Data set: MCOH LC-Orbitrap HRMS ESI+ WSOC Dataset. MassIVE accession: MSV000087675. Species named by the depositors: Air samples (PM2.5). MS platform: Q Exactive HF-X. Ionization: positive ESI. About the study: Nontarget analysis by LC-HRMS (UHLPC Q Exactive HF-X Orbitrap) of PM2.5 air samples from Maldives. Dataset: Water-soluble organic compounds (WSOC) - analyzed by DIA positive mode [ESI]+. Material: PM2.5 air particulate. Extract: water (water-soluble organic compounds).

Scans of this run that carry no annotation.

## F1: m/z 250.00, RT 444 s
244.093|16
200.066|10
182.056|7
149.972|11
131.961|7
115.054|10
113.034|16
105.046|9
99.047|7
95.053|15
94.069|7
93.074|7
91.059|24
84.087|11
80.054|9
79.059|13
77.041|9
71.940|7
70.029|7
69.992|14
67.054|7
65.926|8
65.039|18
63.929|8
59.061|100
55.055|7
55.018|8
53.039|14

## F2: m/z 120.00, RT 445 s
118.086|9
113.107|8
111.092|8
110.060|10
109.076|8
106.948|27
100.079|10
96.049|9
95.065|6
91.929|22
91.059|10
90.921|24
88.943|9
84.087|10
80.054|7
79.059|12
70.065|9
69.070|7
67.054|8
65.039|7
63.929|10
62.929|8
60.045|100
59.073|12
58.065|21
56.050|10
55.055|26
53.039|7

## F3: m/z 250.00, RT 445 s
244.093|13
200.066|8
182.056|6
149.972|9
115.054|8
113.034|15
111.044|6
105.046|8
99.047|7
95.053|13
94.069|6
93.074|6
91.059|21
84.087|9
80.054|7
79.059|12
77.041|7
71.940|7
69.992|13
67.054|7
65.926|7
65.039|16
63.929|7
59.061|100
56.050|6
55.018|8
53.039|12
51.023|6

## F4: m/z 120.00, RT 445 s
118.086|12
113.107|8
111.092|10
110.060|10
109.076|9
106.948|30
100.079|10
96.085|8
96.049|9
95.065|7
91.929|24
91.059|10
90.921|27
88.943|10
84.087|12
82.072|7
79.059|9
70.065|10
67.054|9
65.039|8
63.929|10
62.929|7
60.045|100
59.073|16
58.065|24
56.050|11
55.054|28
53.039|8

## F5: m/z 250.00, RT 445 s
244.093|13
200.066|9
182.056|7
149.972|8
115.054|8
113.034|15
105.046|8
99.047|6
95.053|12
94.069|7
93.074|6
91.059|18
89.066|6
84.087|9
80.054|7
79.059|12
77.041|7
71.940|6
69.992|12
67.054|6
65.926|6
65.039|17
63.929|6
59.061|100
56.050|6
55.055|6
55.018|7
53.039|12

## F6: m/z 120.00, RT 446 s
118.086|10
113.107|9
111.092|9
110.060|10
109.076|8
106.948|29
100.079|10
96.085|7
96.049|10
95.065|7
91.929|23
91.059|11
90.921|26
88.943|9
84.087|11
80.054|7
79.059|12
70.065|10
69.070|8
67.054|9
65.039|8
63.929|11
60.045|100
59.073|14
58.065|22
56.050|11
55.054|30
53.039|7

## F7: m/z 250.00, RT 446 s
244.093|12
200.066|9
182.056|7
149.972|7
131.961|7
115.054|9
113.034|15
105.046|9
99.047|6
95.053|13
94.069|6
93.074|6
91.059|21
89.066|9
84.087|9
80.054|7
79.059|13
77.041|8
71.940|6
70.029|6
69.992|13
65.926|7
65.039|17
63.929|6
59.061|100
55.054|6
55.018|7
53.039|13

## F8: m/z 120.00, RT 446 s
118.086|10
113.107|9
111.092|11
110.060|10
109.076|8
106.948|31
100.079|10
96.085|8
96.049|10
95.065|8
91.929|27
91.059|10
90.921|29
88.943|11
84.087|12
79.059|12
70.065|11
69.070|8
67.054|10
65.039|9
63.929|11
62.929|9
60.045|100
59.073|14
58.065|24
56.050|12
55.055|33
53.039|9

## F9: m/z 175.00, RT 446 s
166.086|17
163.018|16
150.091|20
150.077|100
149.972|18
148.076|50
139.968|22
138.993|25
133.051|33
131.961|18
120.081|78
108.057|15
97.961|15
95.053|22
91.059|26
89.066|16
81.077|17
79.059|26
72.081|15
70.065|15
67.054|15
65.926|21
65.039|33
63.929|34
62.929|17
58.065|19
53.039|20
51.023|17

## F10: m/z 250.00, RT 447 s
244.093|14
200.066|9
182.056|7
149.972|9
141.965|6
131.961|6
115.054|9
113.034|15
111.044|7
105.046|8
99.047|7
95.053|14
93.074|7
91.059|20
89.066|9
84.087|9
80.054|7
79.059|12
77.041|8
71.940|7
69.992|11
67.054|7
65.926|7
65.039|17
59.061|100
55.055|6
55.018|7
53.039|12

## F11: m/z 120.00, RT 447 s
118.086|11
113.107|8
111.092|9
110.060|9
109.076|7
106.948|28
100.079|9
97.079|7
96.085|8
96.072|7
96.049|10
91.929|24
91.059|12
90.921|26
88.943|11
84.087|11
79.059|11
70.065|11
69.070|8
67.054|9
65.039|9
63.929|11
60.045|100
59.073|14
58.065|25
56.050|12
55.054|33
53.039|8

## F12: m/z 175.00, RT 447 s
166.086|17
163.018|19
150.091|20
150.077|100
149.972|19
148.076|52
139.968|20
138.993|19
133.051|32
131.961|17
120.081|81
97.961|17
95.053|24
91.059|29
89.066|41
81.077|18
79.059|27
72.081|16
70.065|16
67.924|16
65.926|25
65.039|39
63.929|38
62.929|18
58.065|23
54.938|17
53.039|21
51.023|21

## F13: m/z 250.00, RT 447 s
244.093|13
200.066|9
182.056|7
149.972|9
141.965|6
131.961|6
115.054|8
113.035|15
111.044|6
105.046|8
100.115|8
99.047|6
95.053|12
93.074|6
91.059|20
89.066|14
84.087|8
80.054|6
79.059|11
77.041|7
71.940|6
69.992|11
65.926|6
65.039|15
59.061|100
55.055|7
55.018|7
53.039|11

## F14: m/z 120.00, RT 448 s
118.086|9
113.107|9
111.092|9
110.060|9
109.076|7
106.948|28
100.079|9
96.085|8
96.073|6
96.049|10
91.929|20
91.059|11
90.921|23
88.943|9
84.087|10
79.059|12
70.065|9
69.070|8
67.054|10
65.926|6
65.039|6
63.929|10
60.045|100
59.073|13
58.065|21
56.050|10
55.055|33
53.039|7

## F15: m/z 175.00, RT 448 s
166.086|18
150.091|23
150.077|100
149.972|19
148.076|55
139.968|21
138.993|32
133.051|31
131.961|21
120.081|91
97.961|17
95.053|24
91.059|30
89.066|89
81.077|21
79.059|31
72.081|19
70.065|17
67.924|18
65.926|27
65.039|41
63.929|43
62.929|25
58.065|21
56.050|16
55.055|16
53.039|25
51.023|23

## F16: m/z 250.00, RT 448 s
244.093|12
200.066|9
182.056|6
149.972|7
139.968|5
131.961|5
115.054|8
113.034|14
105.046|8
100.115|14
99.047|5
95.053|12
93.074|6
91.059|17
89.066|17
84.087|7
80.054|7
79.059|10
77.041|7
71.940|6
69.992|11
67.054|5
65.039|14
63.929|6
59.061|100
55.055|8
55.018|7
53.039|10

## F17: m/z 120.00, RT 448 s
118.086|10
113.107|8
111.092|8
110.060|10
109.076|6
106.948|26
100.079|9
96.085|6
96.049|9
91.929|20
91.059|10
90.921|23
88.943|9
84.087|9
80.054|6
79.059|11
70.065|9
69.070|8
67.054|8
65.039|7
63.929|10
62.929|7
60.045|100
59.073|12
58.065|20
56.050|11
55.054|32
53.039|7

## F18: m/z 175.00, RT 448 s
166.086|14
163.018|13
150.091|14
150.077|73
148.076|41
139.968|17
138.993|20
136.076|11
133.051|21
131.961|16
120.081|62
108.057|12
106.066|12
97.961|12
95.053|16
91.059|18
89.066|100
81.077|12
79.059|20
67.924|12
67.054|12
65.926|17
65.039|28
63.929|24
62.929|22
58.065|16
53.039|14
51.023|12

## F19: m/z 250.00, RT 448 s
244.093|13
200.066|8
182.056|6
149.972|6
141.965|6
131.961|7
115.054|7
113.034|13
111.044|6
105.046|8
100.115|19
99.047|6
95.053|12
94.069|5
93.074|6
91.059|17
89.066|22
84.087|6
80.054|6
79.059|10
77.041|7
70.029|6
69.992|10
65.039|15
59.061|100
55.054|9
55.018|6
53.039|10

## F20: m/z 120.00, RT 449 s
118.086|10
113.107|7
111.092|8
110.060|10
109.076|7
106.948|24
100.079|10
96.049|10
95.053|6
91.929|21
91.059|11
90.921|22
88.943|7
84.087|11
83.093|6
79.059|11
70.065|9
69.070|7
67.054|8
65.039|8
63.929|10
60.045|100
59.073|12
58.065|22
58.029|6
56.050|10
55.055|35
53.039|8

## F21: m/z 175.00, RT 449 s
166.086|10
163.018|11
150.091|11
150.077|48
148.076|29
139.968|11
138.993|10
133.051|14
131.961|14
120.081|45
109.065|8
106.066|8
98.979|8
97.961|9
95.053|12
91.059|16
89.066|100
81.077|8
79.059|14
72.081|10
67.924|8
65.926|11
65.039|17
63.929|19
58.065|10
55.054|8
53.039|11
51.023|10

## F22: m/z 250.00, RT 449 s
244.093|11
200.066|7
182.056|6
149.972|6
149.060|5
139.968|5
131.961|6
115.054|7
113.034|12
105.046|7
100.115|25
99.047|5
95.053|11
93.074|6
91.059|16
89.066|28
88.118|5
84.087|7
80.054|5
79.059|9
77.041|7
70.029|5
69.992|9
67.054|5
65.039|13
59.061|100
55.054|9
53.039|10

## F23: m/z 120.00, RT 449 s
118.086|10
113.107|7
111.092|9
110.060|11
109.076|7
106.948|26
100.079|10
96.085|7
96.049|9
95.053|7
91.929|20
91.059|11
90.921|24
88.943|8
84.087|10
80.054|7
79.059|11
70.065|10
69.070|8
67.054|9
65.039|8
63.929|10
60.045|100
59.073|13
58.065|21
56.050|9
55.055|38
53.039|8

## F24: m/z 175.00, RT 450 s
163.018|8
150.091|6
150.077|31
148.076|21
139.968|9
138.993|8
133.051|11
131.961|9
120.081|32
98.979|7
95.053|8
93.074|7
91.059|10
89.066|100
84.087|6
81.077|7
80.054|7
79.059|11
72.081|8
67.924|7
65.926|9
65.039|14
63.929|17
62.929|9
58.065|8
54.938|6
53.039|8
51.023|11

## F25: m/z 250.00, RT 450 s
244.093|12
200.066|8
182.056|6
149.972|5
149.060|5
141.965|5
133.086|5
131.961|6
121.065|5
115.054|7
113.034|12
105.046|6
100.115|28
95.053|11
93.074|5
91.059|14
89.066|29
88.118|6
84.087|5
79.059|9
77.041|6
69.992|9
65.926|5
65.039|11
59.061|100
55.055|9
55.018|6
53.039|9

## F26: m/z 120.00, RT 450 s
118.086|9
113.107|7
111.092|9
110.060|10
109.076|8
106.948|27
100.079|9
96.049|9
91.929|19
91.059|12
90.921|23
88.943|8
84.087|10
83.093|7
80.054|7
79.059|11
70.065|10
69.070|8
67.054|10
65.039|9
63.929|8
62.929|8
60.045|100
59.073|14
58.065|22
56.050|11
55.055|42
53.039|9

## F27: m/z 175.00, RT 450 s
163.018|6
150.091|7
150.077|27
148.076|16
139.968|7
138.993|9
133.051|9
131.961|8
120.081|29
98.979|5
97.961|6
95.053|7
91.059|7
89.066|100
84.087|5
81.077|6
79.059|8
67.924|6
67.054|5
65.926|8
65.039|14
63.929|12
62.929|6
58.065|7
55.055|5
54.938|5
53.039|6
51.023|8

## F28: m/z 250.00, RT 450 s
244.093|11
200.066|7
182.056|6
149.060|5
139.968|5
131.961|6
115.054|8
113.034|12
105.046|7
100.115|31
95.053|10
93.074|5
91.059|17
89.066|37
88.118|6
84.087|6
80.054|5
79.059|10
77.041|7
71.940|5
70.029|5
69.992|9
65.039|12
63.929|5
59.061|100
55.055|11
55.018|6
53.039|9

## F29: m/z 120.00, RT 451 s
118.086|8
113.107|7
111.092|8
110.060|9
109.076|6
106.948|22
100.079|10
97.068|6
96.085|6
96.049|9
91.929|18
91.059|11
90.921|20
88.943|8
84.087|9
83.093|6
79.059|11
70.065|8
69.070|8
67.054|10
65.039|8
63.929|9
60.045|100
59.073|10
58.065|18
56.050|8
55.055|34
53.039|7

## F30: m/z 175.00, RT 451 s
166.086|4
163.018|5
150.091|6
150.077|19
148.076|13
139.968|6
138.993|6
133.051|6
131.961|6
120.081|22
98.979|4
95.053|6
91.059|7
90.068|4
89.066|100
81.077|4
79.059|7
72.081|4
65.926|6
65.039|10
64.927|5
63.929|10
62.929|10
58.065|7
56.050|4
55.055|4
53.039|5
51.023|7

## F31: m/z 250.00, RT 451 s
244.093|10
217.105|6
200.066|7
182.056|5
149.060|5
139.968|5
133.086|6
131.961|5
115.054|7
113.034|10
105.046|5
100.115|33
99.047|5
95.053|9
91.059|12
89.066|34
88.118|7
84.087|5
80.054|5
79.059|8
77.041|6
70.029|5
69.992|9
65.039|11
59.061|100
55.055|11
55.018|5
53.039|8

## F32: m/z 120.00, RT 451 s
118.086|8
111.092|7
110.060|9
109.076|7
106.948|22
100.079|11
96.073|7
96.049|9
95.065|7
95.053|7
91.929|20
91.059|11
90.921|22
88.943|8
84.087|10
80.054|7
79.059|13
70.065|8
69.070|7
67.054|10
65.039|7
63.929|10
60.045|100
59.073|11
58.065|19
56.050|8
55.055|38
53.039|8

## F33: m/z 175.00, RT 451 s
163.018|4
150.091|5
150.077|17
148.076|11
139.968|5
138.993|4
133.051|6
131.961|5
120.081|20
106.066|4
97.961|4
95.053|6
91.059|7
90.068|4
89.066|100
81.077|4
80.054|4
79.059|7
77.041|4
67.924|5
65.926|6
65.039|10
63.929|10
62.929|4
58.065|6
54.938|4
53.039|5
51.023|7

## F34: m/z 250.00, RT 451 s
244.093|11
217.105|6
200.066|7
182.056|6
149.060|6
139.968|5
133.086|6
131.961|5
115.054|8
113.034|11
105.046|6
100.115|35
95.053|11
93.074|5
91.059|16
89.066|41
88.118|7
84.087|6
79.059|9
77.041|6
71.940|5
69.992|10
65.926|5
65.039|12
59.061|100
55.055|11
55.018|5
53.039|9

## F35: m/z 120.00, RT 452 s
118.086|8
111.092|8
110.060|10
106.948|24
100.079|9
96.072|7
96.049|9
95.065|7
91.929|18
91.059|12
90.921|23
88.943|8
84.087|9
83.093|8
80.054|7
79.059|11
70.065|9
69.070|8
67.054|10
65.039|9
63.929|10
62.929|8
60.045|100
59.073|11
58.065|20
56.050|10
55.055|43
53.039|7

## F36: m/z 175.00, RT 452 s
163.018|4
150.091|4
150.077|16
148.076|11
139.968|5
138.993|4
133.051|5
131.961|6
120.081|17
98.979|4
95.053|5
93.074|4
91.059|7
90.068|5
89.066|100
81.077|4
79.059|7
77.041|5
67.924|4
65.926|6
65.039|10
63.929|10
62.929|7
60.987|4
58.065|5
54.938|4
53.039|5
51.023|6

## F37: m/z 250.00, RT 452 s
244.093|11
217.105|7
200.066|7
182.056|5
149.060|5
141.965|5
139.968|5
133.086|7
131.961|6
115.054|7
113.034|11
105.046|6
100.115|40
99.047|5
95.053|10
91.059|14
89.066|47
88.118|8
84.087|5
79.059|8
77.041|7
71.940|5
69.992|9
65.926|5
65.039|11
59.061|100
55.055|11
53.039|7

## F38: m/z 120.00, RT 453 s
118.086|9
113.107|7
111.092|8
110.060|9
106.948|22
100.079|8
96.073|7
96.049|8
91.929|19
91.059|12
90.921|20
88.943|7
84.087|9
83.093|7
80.054|7
79.059|11
70.065|8
69.070|7
67.054|10
65.039|7
63.929|10
62.929|7
60.045|100
59.073|12
58.065|19
56.050|9
55.055|44
53.039|8

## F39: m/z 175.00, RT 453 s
163.018|4
150.091|4
150.077|13
148.076|10
140.991|4
139.968|4
138.993|7
133.086|3
133.051|4
131.961|5
120.081|17
98.979|3
95.053|4
93.074|3
91.059|5
90.068|4
89.066|100
81.077|4
79.059|5
77.041|3
72.081|3
65.926|4
65.039|7
63.929|7
62.929|4
58.065|4
53.039|3
51.023|5

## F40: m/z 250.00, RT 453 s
244.093|11
217.105|7
200.066|6
182.056|5
141.965|4
133.086|7
131.961|6
115.054|6
113.035|11
105.046|6
100.115|39
99.047|4
95.053|9
91.059|13
89.066|46
88.118|7
84.087|5
83.093|5
80.054|5
79.059|8
77.041|7
69.992|9
65.926|4
65.039|11
59.061|100
55.055|11
55.018|5
53.039|8

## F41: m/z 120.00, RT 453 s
118.086|8
113.107|7
111.092|9
110.060|10
109.076|7
106.948|24
100.079|9
96.072|8
96.049|9
95.053|7
91.929|17
91.059|13
90.921|19
84.087|10
83.093|7
79.059|12
70.065|9
69.070|8
67.054|10
65.039|9
63.929|10
62.929|7
60.045|100
59.073|13
58.065|20
56.050|9
55.055|43
53.039|8

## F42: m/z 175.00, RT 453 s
166.086|3
163.018|4
150.091|4
150.077|14
148.076|10
139.968|4
138.993|7
133.086|3
133.051|4
131.961|4
120.081|17
98.979|4
95.053|4
93.074|4
91.059|5
90.068|4
89.066|100
81.077|4
79.059|6
77.041|3
72.081|3
65.926|5
65.039|6
63.929|7
62.929|6
58.065|4
54.938|3
51.023|6

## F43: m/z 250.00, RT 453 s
244.093|9
217.105|7
200.066|6
182.056|4
141.965|4
133.086|7
131.961|6
115.054|5
113.035|9
105.046|5
100.115|40
95.053|7
91.059|11
89.066|41
88.118|8
84.087|4
80.054|4
79.059|7
77.041|5
70.029|4
69.992|7
67.054|4
65.926|4
65.039|10
59.061|100
55.055|11
55.018|4
53.039|7

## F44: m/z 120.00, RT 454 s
118.086|8
111.092|7
110.060|9
106.948|22
100.079|9
96.072|6
96.049|9
95.053|7
91.929|18
91.059|12
90.921|19
88.943|7
84.087|8
83.093|8
80.054|6
79.059|11
70.065|8
69.070|7
67.054|9
65.039|7
63.929|10
62.929|6
60.045|100
59.073|11
58.065|18
56.050|8
55.055|41
53.039|7

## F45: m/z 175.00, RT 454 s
163.018|4
150.091|4
150.077|13
148.076|11
139.968|5
138.993|4
133.051|4
131.961|5
120.081|16
109.065|3
97.961|4
95.053|4
91.059|4
90.068|4
89.066|100
84.087|4
81.077|4
79.059|6
72.081|3
67.924|4
65.926|4
65.039|7
63.929|7
62.929|3
58.065|4
55.055|3
53.039|4
51.023|6

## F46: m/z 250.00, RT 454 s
244.093|10
217.105|6
200.066|6
182.056|5
133.086|7
131.961|6
115.054|6
113.034|11
105.046|6
100.115|34
95.053|9
93.074|5
91.059|13
89.066|43
88.118|7
84.087|4
80.054|4
79.059|8
77.041|6
71.940|5
70.029|5
69.992|8
67.054|4
65.039|11
59.061|100
55.055|11
55.018|5
53.039|7

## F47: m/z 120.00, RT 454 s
118.086|8
113.107|6
111.092|8
110.060|10
106.948|24
100.079|10
96.085|6
96.072|7
96.049|10
95.065|6
91.929|17
91.059|13
90.921|18
88.943|7
84.087|9
83.093|7
80.054|7
79.059|12
70.065|7
67.054|10
65.039|8
63.929|9
60.045|100
59.073|12
58.065|20
56.050|9
55.055|42
53.039|8

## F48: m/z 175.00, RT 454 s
166.086|4
163.018|5
150.091|5
150.077|13
148.076|11
139.968|5
138.993|5
133.086|4
131.961|4
121.008|4
120.081|17
95.053|5
91.059|6
90.068|5
89.066|100
81.077|4
80.054|4
79.059|6
77.041|4
67.924|4
67.054|4
65.926|5
65.039|8
63.929|9
62.929|5
58.065|4
53.039|5
51.023|7

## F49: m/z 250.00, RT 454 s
244.093|11
217.105|6
200.066|7
182.056|5
141.965|4
133.086|7
131.961|6
121.065|4
115.054|6
113.034|11
105.046|5
100.115|43
95.053|9
93.074|5
91.059|14
89.066|42
88.118|9
84.087|4
83.093|5
79.059|8
77.041|7
69.992|9
67.054|4
65.039|10
59.061|100
55.054|13
55.018|5
53.039|8

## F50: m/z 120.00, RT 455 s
118.086|9
111.092|7
110.060|10
106.948|23
100.079|9
96.072|7
96.049|9
95.065|6
91.929|18
91.059|12
90.921|22
88.943|7
84.087|8
83.093|7
80.054|7
79.059|11
70.065|8
69.070|6
67.054|10
65.039|9
63.929|8
62.929|7
60.045|100
59.073|12
58.065|20
56.050|9
55.054|43
53.039|7

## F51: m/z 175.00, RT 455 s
166.086|4
163.018|6
150.091|5
150.077|12
148.076|12
140.991|4
139.968|4
138.993|9
133.051|4
131.961|5
120.081|20
106.066|4
98.979|4
97.961|4
95.053|5
91.059|6
90.068|4
89.066|100
81.077|5
79.059|6
65.926|6
65.039|9
63.929|8
62.929|5
60.987|4
58.065|5
53.039|5
51.023|5
